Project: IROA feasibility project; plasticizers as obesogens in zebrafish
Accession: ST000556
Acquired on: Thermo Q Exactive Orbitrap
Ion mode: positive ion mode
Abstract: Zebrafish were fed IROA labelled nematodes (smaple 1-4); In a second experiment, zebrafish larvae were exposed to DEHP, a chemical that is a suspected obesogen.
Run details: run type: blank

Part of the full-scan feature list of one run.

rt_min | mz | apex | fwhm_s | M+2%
0.98 | 82.537 | 1.6e5 | 13 | -
1.19 | 82.537 | 1.6e5 | 5 | -
1.27 | 82.537 | 1.9e5 | 9 | -
1.44 | 129.052 | 2.4e5 | 3 | -
1.60 | 92.522 | 1.4e5 | 71 | -
2.03 | 116.053 | 5.5e5 | 4 | -
3.47 | 83.022 | 4.2e5 | 289 | -
3.47 | 159.969 | 1.4e6 | 347 | -
3.49 | 88.023 | 2.2e6 | 368 | -
3.87 | 89.035 | 1.5e5 | 356 | -
4.23 | 98.984 | 3.0e5 | 502 | -
4.89 | 139.982 | 9.6e5 | 347 | -
4.90 | 116.966 | 1.6e5 | 237 | -
5.11 | 120.981 | 1.8e5 | 200 | -
5.26 | 84.960 | 8.6e5 | 256 | -
5.33 | 102.970 | 5.6e5 | 217 | -
5.73 | 83.022 | 3.2e5 | 10 | -
5.82 | 101.528 | 1.4e5 | 590 | -
6.04 | 90.055 | 4.9e5 | 55 | -
6.07 | 99.513 | 1.8e5 | 14 | -
6.26 | 99.531 | 5.6e6 | 643 | -
6.26 | 100.033 | 3.9e5 | 644 | -
6.28 | 102.128 | 4.0e5 | 10 | -
6.29 | 162.998 | 5.7e5 | 131 | -
6.37 | 131.081 | 2.4e5 | 56 | -
6.41 | 122.547 | 3.5e5 | 1 | -
6.47 | 157.083 | 2.2e5 | 4 | -
6.49 | 185.626 | 2.4e5 | 5 | -
6.51 | 123.080 | 1.4e5 | 10 | -
6.65 | 194.118 | 9.6e5 | 12 | 1
6.66 | 98.512 | 1.8e6 | 254 | -
6.82 | 157.083 | 2.5e5 | 3 | -
6.82 | 135.102 | 2.3e5 | 2 | -
6.86 | 90.055 | 1.7e5 | 19 | -
6.90 | 145.035 | 3.6e5 | 181 | -
7.04 | 178.123 | 2.6e5 | 9 | -
7.08 | 114.091 | 4.6e5 | 3 | -
7.08 | 239.148 | 1.7e5 | 3 | -
7.10 | 89.507 | 1.6e5 | 53 | -
7.10 | 82.537 | 6.2e5 | 308 | -
